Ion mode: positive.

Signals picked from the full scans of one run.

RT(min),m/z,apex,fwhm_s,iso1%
2.65,519.772,3.6e3,2,-
2.65,362.239,9.0e3,3,26
2.65,390.803,3.8e3,3,-
2.65,177.137,3.6e3,5,-
2.66,594.107,1.6e4,2,-
2.66,371.226,1.3e4,2,-
2.66,593.706,1.2e4,2,14
2.66,594.304,1.1e4,3,-
2.66,495.260,5.5e3,2,-
2.66,741.885,5.4e3,2,110
2.66,494.928,3.4e3,2,-
2.66,601.498,3.1e3,2,-
2.66,340.260,2.9e3,2,-
2.67,593.907,1.7e4,2,-
2.67,571.098,1.1e4,2,-
2.67,571.298,8.3e3,2,-
2.67,570.898,7.0e3,2,-
2.67,742.128,6.1e3,2,54
2.67,571.499,6.0e3,2,-
2.67,495.090,4.8e3,3,78
2.67,594.511,4.0e3,2,-
2.67,409.183,3.9e3,2,-
2.67,728.041,3.5e3,3,84
2.67,713.367,3.3e3,2,102
2.67,706.229,3.0e3,2,-
2.67,601.302,3.0e3,2,-
2.67,476.250,2.8e3,2,-
2.67,667.095,5.9e3,2,-
2.67,666.840,5.2e3,2,100
2.67,713.620,3.7e3,3,57
2.67,706.083,3.6e3,3,-
2.67,368.703,3.5e3,2,-
2.67,699.353,3.5e3,3,56
2.67,823.595,3.4e3,2,-
2.68,278.027,2.8e3,7,-
2.68,272.933,7.5e3,7,-
2.69,377.143,1.2e4,2,23
2.69,215.125,1.1e4,4,-
2.69,450.252,8.5e3,2,48
2.69,450.505,7.9e3,2,-
2.69,399.125,4.5e3,2,-
2.69,336.190,4.5e3,3,-
2.69,600.329,3.5e3,2,57
2.69,600.004,3.1e3,2,-
2.69,543.617,3.7e3,2,93
2.70,247.170,1.0e4,3,-
2.70,328.160,9.4e3,2,-
2.70,830.597,8.0e3,3,-
2.70,793.180,6.3e3,3,-
2.70,829.997,5.0e3,2,65
2.70,506.627,4.1e3,3,76
2.70,948.958,2.0e4,2,-
2.70,766.560,2.0e4,2,-
2.70,766.360,1.6e4,2,16
2.70,147.091,1.3e4,4,13
2.70,787.368,1.0e4,2,49
2.70,766.964,1.0e4,3,-
2.70,957.947,9.1e3,2,-
2.70,830.398,8.7e3,3,-
2.70,793.385,7.4e3,3,-
2.70,957.696,7.4e3,2,94
2.70,830.201,7.2e3,3,-
2.70,787.116,6.7e3,2,115
2.70,330.203,5.6e3,2,-
2.70,630.300,5.6e3,2,-
2.70,792.983,5.4e3,2,38
2.70,830.800,5.2e3,3,-
2.70,793.584,5.1e3,3,-
2.70,774.151,5.0e3,3,-
2.70,793.781,4.3e3,3,-
2.70,236.073,4.2e3,3,-
2.70,763.363,3.9e3,2,-
2.70,991.223,3.7e3,3,71
2.70,630.501,3.7e3,2,-
2.70,207.123,3.4e3,2,-
2.70,759.965,3.2e3,3,-
2.70,953.702,3.2e3,2,114
2.70,905.015,3.1e3,2,-
2.70,967.436,2.9e3,2,-
2.70,915.455,2.9e3,2,-
2.70,774.546,2.8e3,2,-
2.71,766.761,1.5e4,2,-
2.71,947.958,1.4e4,2,-
2.71,766.160,6.2e3,2,-
2.71,638.970,5.2e3,3,61
2.71,630.094,5.1e3,2,-
2.71,639.137,4.4e3,3,-
2.71,774.349,4.2e3,2,-
2.71,958.446,4.1e3,2,-
2.71,763.567,3.8e3,2,-
2.71,629.897,3.4e3,2,-
2.71,953.951,3.2e3,2,63
2.71,763.163,3.1e3,2,-
2.71,755.571,3.0e3,3,-
2.71,873.424,2.9e3,2,-
2.71,957.441,2.9e3,2,-
2.71,991.470,2.9e3,3,-
2.71,346.198,3.3e3,3,-
2.72,583.899,5.1e3,2,-
2.72,126.995,4.5e3,3,-
2.72,486.418,4.4e3,2,126
2.72,583.501,4.1e3,2,-
2.72,584.104,2.9e3,2,-
2.72,755.371,2.8e3,3,-
2.72,583.698,6.7e3,2,-
2.72,736.161,6.2e3,2,-
2.72,486.584,5.9e3,2,-
2.72,516.305,3.8e3,2,-
2.72,749.122,2.9e3,2,-
2.73,735.959,6.3e3,2,-
2.73,736.366,4.6e3,3,-
2.73,126.990,4.5e3,3,-
2.73,919.697,3.6e3,2,67
2.73,736.565,3.3e3,3,-
2.73,919.945,3.3e3,3,70
2.73,282.903,2.9e3,8,-
2.73,272.933,7.6e3,6,-
2.73,491.931,7.5e3,2,72
2.73,257.975,5.1e3,18,-
2.73,735.761,3.0e3,2,50
2.74,478.238,8.5e3,3,54
2.74,273.955,6.5e3,7,-
2.74,522.591,2.9e3,2,72
2.74,478.488,7.3e3,2,35
2.74,400.583,3.6e3,1,-
2.74,792.395,3.2e3,2,-
2.75,538.784,1.7e4,2,-
2.75,239.966,7.5e3,18,-
2.75,506.266,4.7e3,4,49
2.75,431.027,4.3e3,2,-
2.75,717.706,3.0e3,2,-
2.75,300.199,1.8e4,2,34
2.75,538.528,1.3e4,2,95
2.75,415.253,9.6e3,2,23
2.75,431.427,3.2e3,2,-
2.76,360.236,5.7e3,3,-
2.76,431.233,5.3e3,2,-
2.76,688.769,5.1e3,3,69
2.76,236.073,4.1e3,3,-
2.76,580.092,3.1e3,3,-
2.77,343.129,9.0e3,2,17
2.78,298.040,5.5e3,13,-
2.78,456.235,4.3e3,2,-
2.78,397.226,4.2e3,2,-
2.79,248.223,1.7e4,2,-
2.79,882.565,4.2e3,3,51
2.79,442.928,4.1e3,3,109
2.79,294.864,2.9e3,2,-
2.79,441.787,5.9e3,3,59
2.79,328.224,4.1e3,3,-
2.79,481.494,3.2e3,2,74
2.80,555.361,4.3e3,2,33
2.80,278.187,3.4e3,2,-
2.80,481.746,3.3e3,2,-
2.80,609.298,7.6e3,2,36
2.80,305.151,5.9e3,2,-
2.81,278.027,3.0e3,6,-
2.81,298.044,5.7e3,4,-
2.81,472.265,3.2e3,3,63
2.81,243.133,3.1e3,1,-
2.82,256.954,2.8e3,9,-
2.82,118.123,6.0e3,31,-
2.82,236.999,5.4e3,24,-
2.82,557.298,2.9e3,3,92
2.83,481.262,1.7e4,2,22
2.83,459.278,4.3e3,2,-
2.84,432.001,6.8e3,3,24
2.84,236.073,3.7e3,9,-
2.84,308.482,3.6e3,3,-
2.85,307.482,1.7e4,3,25
2.85,272.936,7.9e3,8,-
2.85,431.996,7.1e3,3,23
2.85,597.991,4.7e3,2,31
2.86,847.891,4.4e3,2,95
2.86,730.406,3.4e3,2,-
2.86,538.527,3.0e3,2,-
2.86,594.615,2.8e3,2,111
2.87,434.193,7.5e3,2,-
2.87,433.942,7.2e3,2,55
2.87,578.252,6.5e3,2,71
2.87,126.991,4.7e3,10,-
2.87,218.977,4.4e3,6,-
2.88,393.201,1.7e4,2,41
2.88,393.452,1.5e4,2,-
2.88,523.933,1.0e4,2,78
2.88,360.186,7.3e3,2,53
2.88,539.775,4.3e3,2,58
2.88,173.929,3.0e3,204,-
2.89,516.315,1.8e4,2,-
2.89,301.076,3.1e3,15,-
2.89,277.635,2.9e3,2,-
2.89,56.967,2.9e3,55,-
2.90,475.324,8.4e3,2,31
2.90,502.515,3.9e3,2,-
2.90,502.269,2.9e3,2,-
2.90,434.232,2.8e3,2,-
2.91,525.287,1.2e4,2,-
2.91,462.745,5.1e3,2,51
2.91,520.332,1.6e4,2,-
2.93,572.819,7.6e3,2,60
